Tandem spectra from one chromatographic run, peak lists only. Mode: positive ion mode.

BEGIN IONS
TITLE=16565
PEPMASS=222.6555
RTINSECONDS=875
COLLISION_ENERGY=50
70.0650 999
60.0557 314
86.0965 206
175.1191 112
END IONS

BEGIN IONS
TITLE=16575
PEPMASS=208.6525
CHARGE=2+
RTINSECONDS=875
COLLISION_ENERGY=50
84.0806 999
70.0650 997
112.0869 178
86.0962 171
129.1025 120
60.0557 119
157.1088 107
228.4243 106
130.0864 100
69.0700 95
242.1976 81
65.0604 65
183.1494 59
85.0651 56
174.1343 55
84.0445 50
67.0543 47
147.1136 43
225.1711 42
181.0968 41
98.0606 40
END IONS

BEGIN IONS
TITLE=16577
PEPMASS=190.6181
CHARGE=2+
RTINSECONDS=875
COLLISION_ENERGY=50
84.0807 999
110.0711 480
156.0767 360
228.4230 289
56.0495 71
95.0606 59
69.0695 44
105.7201 44
71.8928 43
86.0960 42
70.0616 41
END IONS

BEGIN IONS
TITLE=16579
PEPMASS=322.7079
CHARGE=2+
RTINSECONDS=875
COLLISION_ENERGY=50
84.0807 999
228.4290 775
228.3983 326
86.0962 191
70.0652 180
239.8972 167
380.7653 166
497.1847 145
109.3270 138
102.7812 137
137.0250 134
472.5976 134
197.8131 130
161.2572 130
END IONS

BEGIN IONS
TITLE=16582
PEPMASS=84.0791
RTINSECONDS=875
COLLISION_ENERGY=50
84.0806 999
56.0494 242
42.0337 28
76.9391 20
41.0385 19
END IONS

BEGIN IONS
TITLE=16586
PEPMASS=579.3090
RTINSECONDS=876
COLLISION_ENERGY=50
228.4170 999
376.1980 177
251.4652 163
340.8504 147
94.7176 146
133.1836 141
END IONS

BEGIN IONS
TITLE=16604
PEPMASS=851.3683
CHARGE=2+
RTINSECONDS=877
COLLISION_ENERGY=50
228.4015 999
228.4341 945
171.0764 278
975.4444 230
467.5782 211
248.4899 208
220.4241 207
1235.3384 206
198.3187 189
END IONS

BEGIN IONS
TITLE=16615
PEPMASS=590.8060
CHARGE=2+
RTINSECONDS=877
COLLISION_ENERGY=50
228.4249 999
228.3944 133
321.3571 75
292.2424 69
123.0326 69
129.1664 67
END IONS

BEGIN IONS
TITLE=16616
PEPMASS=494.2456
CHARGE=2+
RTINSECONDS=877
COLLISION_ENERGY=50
228.4095 999
228.4401 324
129.1022 232
173.0565 229
222.1030 184
250.1588 153
146.4954 146
115.6031 128
END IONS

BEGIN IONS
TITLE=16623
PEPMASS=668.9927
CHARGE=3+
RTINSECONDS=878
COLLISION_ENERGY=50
228.4121 999
647.6649 272
648.0024 156
424.1667 143
1153.9805 137
203.0583 122
END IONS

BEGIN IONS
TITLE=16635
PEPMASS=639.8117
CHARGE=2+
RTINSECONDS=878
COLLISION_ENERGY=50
228.4179 999
639.8138 795
582.2997 630
950.4943 413
143.0818 296
171.0772 294
676.1273 234
720.4412 231
631.2949 220
226.2358 212
END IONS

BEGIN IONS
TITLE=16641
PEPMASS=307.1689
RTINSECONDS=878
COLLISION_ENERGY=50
84.0810 999
110.0713 549
51.9908 295
53.9161 280
END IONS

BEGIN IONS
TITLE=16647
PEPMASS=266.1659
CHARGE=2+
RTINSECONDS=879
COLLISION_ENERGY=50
84.0806 999
70.0650 587
110.0714 227
129.1023 178
228.4192 164
130.0864 160
112.0868 134
225.1709 123
86.0963 121
157.1082 105
242.1983 77
88.0395 74
69.0696 72
60.0556 71
174.1357 55
148.9337 52
194.9957 49
219.4327 45
88.1776 44
149.9283 42
86.3131 41
END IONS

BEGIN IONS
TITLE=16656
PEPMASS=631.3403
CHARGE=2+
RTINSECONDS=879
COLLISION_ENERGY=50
228.4172 999
631.3399 98
156.6593 40
END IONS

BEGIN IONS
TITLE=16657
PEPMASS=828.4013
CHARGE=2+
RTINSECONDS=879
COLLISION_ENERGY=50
228.4326 999
228.4003 902
171.0772 724
388.2170 446
222.6616 320
1075.5758 303
1164.8376 294
695.9158 288
904.9237 288
163.7980 269
234.6737 260
165.8743 245
END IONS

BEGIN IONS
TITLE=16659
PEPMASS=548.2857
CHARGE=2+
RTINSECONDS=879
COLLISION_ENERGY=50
228.4174 999
228.3101 212
641.1799 176
228.3600 169
194.5752 166
332.6040 165
219.7286 158
211.8434 156
END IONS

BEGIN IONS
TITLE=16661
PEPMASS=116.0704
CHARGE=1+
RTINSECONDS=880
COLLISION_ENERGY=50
70.0650 999
116.0705 219
END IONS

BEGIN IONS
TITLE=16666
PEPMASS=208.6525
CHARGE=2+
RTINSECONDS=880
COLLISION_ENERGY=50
228.4061 999
70.0651 960
84.0805 762
228.4380 384
86.0966 246
112.0872 211
60.0444 208
84.0444 207
50.1321 132
201.6523 128
END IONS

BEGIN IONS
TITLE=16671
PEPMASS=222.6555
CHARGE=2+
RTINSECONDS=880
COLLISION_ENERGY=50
70.0649 999
228.4240 836
86.0963 240
60.0555 194
108.8401 125
103.4805 120
52.4067 112
175.1198 107
193.1988 99
111.2578 96
65.7884 92
END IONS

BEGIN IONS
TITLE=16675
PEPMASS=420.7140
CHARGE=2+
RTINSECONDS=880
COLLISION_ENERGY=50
228.4322 999
228.3996 718
110.0715 578
173.1282 477
355.3010 330
150.6921 303
809.7040 297
125.7094 271
274.8636 266
END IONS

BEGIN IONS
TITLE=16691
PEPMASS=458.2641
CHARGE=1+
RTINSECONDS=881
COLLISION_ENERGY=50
228.4175 999
120.0018 111
189.3629 95
99.9162 92
66.1716 81
129.6257 79
158.7858 78
END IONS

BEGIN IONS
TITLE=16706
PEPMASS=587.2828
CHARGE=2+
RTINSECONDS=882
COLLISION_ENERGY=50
228.4172 999
144.8627 147
190.6771 142
297.9980 140
775.4389 135
224.0007 122
165.4900 121
126.2494 117
END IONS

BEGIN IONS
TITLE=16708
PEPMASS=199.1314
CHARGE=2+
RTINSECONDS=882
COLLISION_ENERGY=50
84.0808 999
228.4049 790
86.0964 527
228.4364 345
110.0715 227
70.0286 196
116.0346 188
84.5618 169
217.6377 169
82.9820 164
340.0966 154
58.5158 151
50.2162 145
166.9228 142
294.4553 141
END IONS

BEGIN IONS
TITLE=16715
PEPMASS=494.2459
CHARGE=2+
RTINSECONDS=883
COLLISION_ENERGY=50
228.4025 999
228.4348 803
129.1029 559
372.7062 456
173.0558 408
744.3968 370
446.2411 333
331.2092 332
631.3578 313
175.1190 242
658.2901 235
145.0615 229
123.1514 217
171.0788 212
231.4327 197
174.3223 196
105.8480 193
126.4913 181
END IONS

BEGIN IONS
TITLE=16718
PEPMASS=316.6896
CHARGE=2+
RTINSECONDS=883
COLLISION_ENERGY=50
84.0807 999
228.4027 313
70.0651 270
228.4345 249
86.0965 190
74.0602 166
241.1286 132
129.1020 125
130.0867 120
258.1576 93
73.4520 81
115.0868 78
475.0346 75
112.0865 69
86.2075 67
376.7112 67
77.8864 66
182.5988 65
351.3123 64
END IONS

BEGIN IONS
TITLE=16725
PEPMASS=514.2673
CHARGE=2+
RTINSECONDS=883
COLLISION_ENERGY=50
228.4030 999
228.4357 692
175.0365 98
END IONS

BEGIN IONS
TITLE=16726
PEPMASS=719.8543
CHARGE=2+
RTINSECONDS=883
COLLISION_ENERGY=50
228.4280 999
541.2507 490
171.0754 378
984.4423 216
953.7404 196
171.5944 195
499.7314 185
401.9313 178
END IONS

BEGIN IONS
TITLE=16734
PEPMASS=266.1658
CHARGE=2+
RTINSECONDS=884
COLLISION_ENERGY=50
84.0806 999
70.0650 542
110.0711 234
130.0862 129
228.4086 126
129.1024 119
112.0870 103
60.0556 99
86.0964 98
157.1080 98
69.0696 89
174.1353 83
225.1705 79
249.1339 67
123.9135 44
88.0394 42
END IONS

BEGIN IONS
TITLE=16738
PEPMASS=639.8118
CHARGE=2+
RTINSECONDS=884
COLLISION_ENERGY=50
639.8141 999
228.4118 690
1111.7015 261
682.1609 257
239.6072 254
416.4979 228
181.7930 212
399.1982 211
220.3162 207
END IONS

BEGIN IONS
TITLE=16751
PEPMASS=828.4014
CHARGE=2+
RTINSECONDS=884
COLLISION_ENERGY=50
171.0764 999
228.4269 879
1240.5892 739
388.2198 572
300.1209 247
375.9638 235
383.6216 208
1212.1240 207
486.5010 203
208.1064 181
161.9058 176
END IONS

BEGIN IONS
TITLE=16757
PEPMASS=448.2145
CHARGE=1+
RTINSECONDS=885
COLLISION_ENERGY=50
70.0651 999
84.0807 805
60.0443 616
57.9834 313
323.9937 280
END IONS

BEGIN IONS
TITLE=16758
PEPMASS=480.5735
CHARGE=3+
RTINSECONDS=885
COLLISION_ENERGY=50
228.4230 999
634.8076 251
171.0775 177
175.5548 151
367.1808 149
224.8633 148
946.5579 145
202.0516 138
349.0090 137
END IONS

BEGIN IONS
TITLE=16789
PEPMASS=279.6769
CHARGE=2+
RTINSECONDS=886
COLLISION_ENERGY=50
228.4178 999
70.0651 200
86.0965 138
112.0877 78
120.0809 62
88.8270 55
412.1128 54
152.9792 51
113.1817 51
217.7327 47
END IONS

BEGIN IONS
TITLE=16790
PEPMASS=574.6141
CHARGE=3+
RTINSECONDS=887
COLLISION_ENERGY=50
228.4097 999
535.5868 101
END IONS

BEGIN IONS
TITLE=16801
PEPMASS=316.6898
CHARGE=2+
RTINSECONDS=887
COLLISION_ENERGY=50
84.0806 999
86.0963 245
70.0651 240
241.1290 224
74.0599 196
228.4177 191
130.0863 184
129.1023 146
258.1568 91
112.0869 81
147.1122 79
223.1185 77
199.1076 61
115.0867 61
486.2636 56
138.0662 53
END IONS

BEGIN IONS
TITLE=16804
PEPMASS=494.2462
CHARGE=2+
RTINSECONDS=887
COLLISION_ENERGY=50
228.4162 999
173.0557 386
331.2088 358
129.1024 317
372.7032 239
242.5291 193
163.5942 191
END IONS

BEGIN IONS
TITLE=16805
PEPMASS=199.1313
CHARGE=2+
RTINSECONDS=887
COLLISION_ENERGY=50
228.4278 999
84.0808 838
86.0962 765
110.0716 459
72.0807 271
155.8467 161
68.9652 155
264.2570 149
147.9187 136
67.4439 134
57.3415 131
311.4019 130
59.2758 130
END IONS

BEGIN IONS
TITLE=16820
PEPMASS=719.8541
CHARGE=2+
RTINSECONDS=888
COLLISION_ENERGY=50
719.8530 999
228.4071 607
634.8022 311
171.0766 242
541.2556 203
228.4386 184
984.4388 128
626.2883 122
175.1194 98
541.7527 96
635.3088 92
569.7747 88
626.7804 85
292.3666 74
362.6581 72
181.2927 68
296.1954 65
END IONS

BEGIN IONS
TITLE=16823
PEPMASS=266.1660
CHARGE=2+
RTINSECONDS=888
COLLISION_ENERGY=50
84.0807 999
110.0709 524
70.0649 433
228.4053 422
228.4364 171
249.1345 156
231.1236 124
129.1018 117
60.0557 107
467.3417 102
221.1393 102
82.0528 90
112.0867 81
383.4242 80
454.5348 79
74.7075 78
END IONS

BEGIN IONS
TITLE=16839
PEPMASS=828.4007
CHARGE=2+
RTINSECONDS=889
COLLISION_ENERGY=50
228.4185 999
171.0762 577
1240.6068 549
388.2194 351
1268.6063 231
353.5114 190
260.2061 185
1307.7518 181
239.5657 181
180.2555 176
510.1333 171
220.7445 156
END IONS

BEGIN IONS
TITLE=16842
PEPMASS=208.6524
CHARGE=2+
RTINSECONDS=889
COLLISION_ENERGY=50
84.0805 999
70.0649 580
86.0966 181
228.4073 170
112.0870 105
228.4310 88
60.0556 86
92.1774 86
69.0698 83
85.7334 81
288.2019 80
69.6465 78
102.7727 76
END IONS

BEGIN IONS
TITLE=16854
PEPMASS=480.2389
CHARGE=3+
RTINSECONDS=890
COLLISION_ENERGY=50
228.4262 999
171.0767 246
578.2754 225
228.3949 192
501.2414 187
634.8077 183
175.1194 155
549.7664 148
501.1113 143
501.7454 136
149.7677 122
433.4613 110
END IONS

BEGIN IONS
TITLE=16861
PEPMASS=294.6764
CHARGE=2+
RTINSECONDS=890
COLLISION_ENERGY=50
84.0806 999
228.4287 502
70.0651 271
86.0964 232
197.1037 181
129.1019 147
228.3981 138
303.3336 122
214.1324 114
112.0867 105
322.7528 103
94.9128 101
379.7853 95
76.7121 90
136.0750 90
82.2790 88
96.2692 87
190.5753 83
END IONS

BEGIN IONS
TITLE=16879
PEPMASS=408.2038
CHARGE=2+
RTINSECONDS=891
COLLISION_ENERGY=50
228.4325 999
228.4002 695
101.2863 263
121.3207 258
772.4877 257
108.8802 245
119.7375 238
END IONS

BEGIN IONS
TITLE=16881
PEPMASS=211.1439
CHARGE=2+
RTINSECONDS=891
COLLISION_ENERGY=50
98.0602 999
70.0650 931
86.0965 332
228.4104 322
72.0808 269
111.0553 250
211.1437 240
84.0446 218
113.9819 160
375.4786 156
54.8062 155
58.2433 153
50.7099 146
END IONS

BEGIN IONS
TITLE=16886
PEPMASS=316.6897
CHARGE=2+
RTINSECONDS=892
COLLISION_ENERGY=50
84.0806 999
70.0650 212
74.0601 184
241.1299 172
86.0964 170
228.4314 162
129.1021 159
130.0862 138
228.3995 96
258.1569 91
115.0870 69
197.1033 61
67.0542 50
147.1133 49
305.9673 49
414.2800 47
72.0809 44
378.7193 41
END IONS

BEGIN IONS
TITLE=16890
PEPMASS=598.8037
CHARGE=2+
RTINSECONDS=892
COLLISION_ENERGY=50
228.4044 999
228.4348 643
159.9566 323
294.6076 288
133.3006 274
END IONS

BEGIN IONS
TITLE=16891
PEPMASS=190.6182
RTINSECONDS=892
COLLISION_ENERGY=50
84.0808 999
86.0963 482
110.0717 431
93.7606 348
64.8116 287
88.2072 277
79.2044 275
END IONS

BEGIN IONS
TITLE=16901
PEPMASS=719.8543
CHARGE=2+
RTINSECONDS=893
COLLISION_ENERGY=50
719.8566 999
634.8006 306
171.0766 198
626.2898 172
541.2524 163
984.4485 139
228.4092 131
175.1202 104
635.3097 104
871.4006 77
882.0011 71
944.9448 62
244.9456 60
284.0631 59
END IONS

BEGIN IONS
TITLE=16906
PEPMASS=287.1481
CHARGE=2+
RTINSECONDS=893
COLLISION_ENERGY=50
70.0652 999
228.4257 870
110.0708 731
120.0810 509
74.0602 405
84.0806 358
116.0349 291
122.0713 266
185.1035 252
471.0786 179
74.5589 170
477.7529 168
123.0253 163
363.9471 160
145.9930 157
547.0907 156
273.9584 156
196.0924 156
271.6056 147
END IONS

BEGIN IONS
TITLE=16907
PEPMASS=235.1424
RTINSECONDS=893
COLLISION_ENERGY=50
84.0807 999
85.0840 962
130.1057 54
110.0710 44
56.0494 44
END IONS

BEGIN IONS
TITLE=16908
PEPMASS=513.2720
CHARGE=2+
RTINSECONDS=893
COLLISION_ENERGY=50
129.1023 999
228.4128 753
127.0866 312
150.0695 236
150.9137 235
456.3564 224
710.6268 217
153.6401 205
END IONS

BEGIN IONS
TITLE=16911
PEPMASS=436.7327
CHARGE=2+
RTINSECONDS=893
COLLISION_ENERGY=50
228.4173 999
129.1023 129
101.0716 117
582.7379 82
404.0839 76
118.4069 76
108.4424 75
646.0367 75
511.8971 68
95.9909 65
95.0485 64
END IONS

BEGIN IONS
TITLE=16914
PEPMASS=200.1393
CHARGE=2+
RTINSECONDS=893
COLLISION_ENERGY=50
84.0806 999
228.4316 396
228.3998 252
86.0965 216
70.0650 185
175.1191 157
99.0553 125
183.1141 92
285.1829 81
85.7851 76
END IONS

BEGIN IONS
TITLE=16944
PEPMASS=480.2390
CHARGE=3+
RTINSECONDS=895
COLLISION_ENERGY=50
228.4304 999
501.2482 512
634.8058 495
549.7620 448
414.1363 425
325.7499 416
473.2152 410
END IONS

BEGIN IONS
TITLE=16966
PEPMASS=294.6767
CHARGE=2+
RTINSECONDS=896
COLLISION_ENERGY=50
84.0808 999
228.4176 735
245.6727 158
85.4155 151
447.2638 145
171.5862 133
214.3636 125
93.2382 122
END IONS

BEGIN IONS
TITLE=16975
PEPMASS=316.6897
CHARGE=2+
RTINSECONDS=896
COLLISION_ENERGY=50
228.4092 999
84.0807 313
228.4398 129
156.4068 100
330.9326 98
515.5168 98
597.6380 97
78.4245 96
182.5695 92
END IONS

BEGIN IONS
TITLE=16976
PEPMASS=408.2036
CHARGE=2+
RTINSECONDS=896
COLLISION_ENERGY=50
228.4175 999
216.3595 73
157.1081 61
184.8854 58
END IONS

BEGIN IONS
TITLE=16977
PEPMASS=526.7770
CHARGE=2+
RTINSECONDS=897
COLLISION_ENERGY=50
228.4292 999
110.0713 490
228.3990 422
344.9886 238
260.6117 215
451.9084 206
END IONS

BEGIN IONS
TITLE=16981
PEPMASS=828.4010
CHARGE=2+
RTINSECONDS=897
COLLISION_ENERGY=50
228.4023 999
228.4350 778
1339.7673 205
792.8576 185
END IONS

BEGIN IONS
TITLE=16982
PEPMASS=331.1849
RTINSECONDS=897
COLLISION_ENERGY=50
84.0807 999
104.0096 572
214.2476 538
82.0652 521
53.9014 498
86.0963 496
324.3026 482
END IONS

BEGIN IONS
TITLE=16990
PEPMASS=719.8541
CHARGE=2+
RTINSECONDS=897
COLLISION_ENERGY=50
228.4176 999
719.8549 826
634.8019 248
541.2551 160
171.0761 157
635.3090 137
984.4449 122
374.1857 108
166.6897 94
END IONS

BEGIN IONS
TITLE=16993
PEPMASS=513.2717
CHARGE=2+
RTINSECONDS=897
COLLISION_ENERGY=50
228.4181 999
129.1026 607
994.8760 184
189.7988 161
358.6689 159
205.7833 157
913.7492 155
571.4710 151
108.5673 145
736.2015 139
223.8959 139
205.7594 138
166.4491 137
END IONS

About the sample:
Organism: Escherichia coli
Mass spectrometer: Thermo Orbitrap Exploris 240
Run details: material: culture supernatant; dose: 4x MIC; strain: clinical isolate; time: 4 h
Data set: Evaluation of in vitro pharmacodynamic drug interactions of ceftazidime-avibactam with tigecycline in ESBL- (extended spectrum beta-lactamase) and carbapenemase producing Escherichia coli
